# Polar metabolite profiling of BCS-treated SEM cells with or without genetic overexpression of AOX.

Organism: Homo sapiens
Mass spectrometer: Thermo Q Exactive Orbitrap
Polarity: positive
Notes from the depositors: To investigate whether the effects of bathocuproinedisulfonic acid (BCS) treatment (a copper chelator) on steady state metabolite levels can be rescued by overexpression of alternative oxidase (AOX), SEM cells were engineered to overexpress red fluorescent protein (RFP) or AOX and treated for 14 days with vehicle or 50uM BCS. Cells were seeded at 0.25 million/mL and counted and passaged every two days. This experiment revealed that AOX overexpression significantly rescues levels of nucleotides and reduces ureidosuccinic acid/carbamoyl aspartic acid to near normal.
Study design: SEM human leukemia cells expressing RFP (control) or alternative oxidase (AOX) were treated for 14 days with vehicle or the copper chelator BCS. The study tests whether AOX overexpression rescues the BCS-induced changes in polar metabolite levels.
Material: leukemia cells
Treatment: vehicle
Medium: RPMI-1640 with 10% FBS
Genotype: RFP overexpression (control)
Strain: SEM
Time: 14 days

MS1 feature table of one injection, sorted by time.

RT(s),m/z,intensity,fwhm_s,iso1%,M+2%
500,810.126,3.4e5,12,29,-
500,181.037,3.3e5,13,-,-
500,287.183,3.1e5,10,-,-
500,235.091,2.7e5,12,-,-
500,84.044,2.7e5,16,-,-
500,322.007,2.5e5,10,-,-
500,194.084,2.4e5,24,-,-
500,294.081,2.2e5,18,-,-
500,226.092,2.1e5,10,-,-
500,160.024,2.1e5,15,-,-
500,255.118,1.9e5,13,-,-
500,289.054,1.8e5,12,-,-
500,244.081,1.8e5,12,-,-
500,332.059,1.7e5,12,-,-
500,356.959,1.7e5,7,-,-
500,660.059,1.7e5,13,-,-
500,162.076,1.6e5,35,-,-
500,276.070,1.6e5,18,-,-
500,129.138,1.6e5,42,-,-
500,607.055,1.5e5,10,-,-
500,217.081,1.5e5,13,-,-
500,129.054,1.5e5,7,-,-
500,261.060,1.5e5,10,-,-
500,349.085,1.4e5,12,-,-
500,406.129,1.4e5,16,-,-
500,257.048,1.4e5,6,-,-
500,229.956,1.4e5,7,-,-
500,197.044,1.3e5,12,-,-
500,165.075,1.3e5,7,-,-
500,159.028,1.2e5,9,-,-
500,138.055,1.2e5,16,-,-
500,172.060,1.2e5,12,-,-
500,553.058,1.1e5,12,-,-
500,101.023,1.1e5,6,-,-
500,384.147,1.1e5,10,-,-
500,301.076,1.1e5,16,-,-
500,832.108,1.1e5,6,-,-
500,115.039,1.1e5,9,-,-
500,550.062,1.0e5,10,-,-
500,322.075,1.0e5,19,-,-
500,118.013,1.0e5,10,-,-
500,123.080,9.7e4,18,-,-
500,285.093,9.5e4,19,-,-
500,142.049,9.3e4,15,-,-
500,119.034,9.1e4,10,-,-
500,336.072,9.1e4,6,-,-
500,609.054,8.9e4,12,-,-
500,258.060,8.8e4,15,-,-
500,129.065,8.5e4,18,-,-
500,220.081,8.4e4,21,-,-
500,213.094,8.1e4,19,-,-
500,200.037,8.1e4,26,-,-
500,241.059,7.8e4,19,-,-
500,362.965,7.6e4,10,-,-
500,452.042,7.4e4,13,-,-
500,123.099,7.4e4,77,-,-
500,131.045,7.0e4,10,-,-
500,218.065,5.9e4,7,-,-
501,111.007,6.0e5,10,-,-
501,130.050,5.8e5,13,-,-
501,442.057,4.3e5,15,-,-
501,224.076,4.2e5,12,-,-
501,307.064,3.9e5,12,19,-
501,162.039,3.6e5,12,-,-
501,250.987,2.8e5,39,-,-
501,389.054,2.8e5,15,-,-
501,240.071,2.6e5,10,-,-
501,293.097,2.6e5,12,-,-
501,164.055,2.6e5,16,-,-
501,344.039,2.5e5,15,-,-
501,245.065,2.5e5,13,-,-
501,721.048,2.5e5,15,-,-
501,79.228,1.9e5,7,-,-
501,118.050,1.8e5,10,-,-
501,228.071,1.7e5,6,-,-
501,552.058,1.6e5,13,-,-
501,289.030,1.6e5,12,-,-
501,295.188,1.6e5,7,-,-
501,658.061,1.5e5,12,-,-
501,79.450,1.5e5,13,-,-
501,278.086,1.5e5,30,-,-
501,85.028,1.5e5,9,-,-
501,112.039,1.4e5,13,-,-
501,662.055,1.3e5,13,-,-
501,175.023,1.3e5,6,-,-
501,100.039,1.3e5,13,-,-
501,131.033,1.2e5,6,-,-
501,172.024,1.1e5,15,-,-
501,139.075,1.1e5,12,-,-
501,605.060,1.1e5,10,-,-
501,132.029,1.1e5,12,-,-
501,201.050,1.1e5,6,-,-
501,143.033,1.0e5,7,-,-
501,305.057,1.0e5,15,-,-
501,331.000,9.4e4,216,-,-
501,603.064,9.3e4,10,-,-
501,283.077,9.1e4,12,-,-
501,134.018,8.7e4,13,-,-
501,116.034,8.7e4,6,-,-
501,183.101,8.5e4,19,-,-
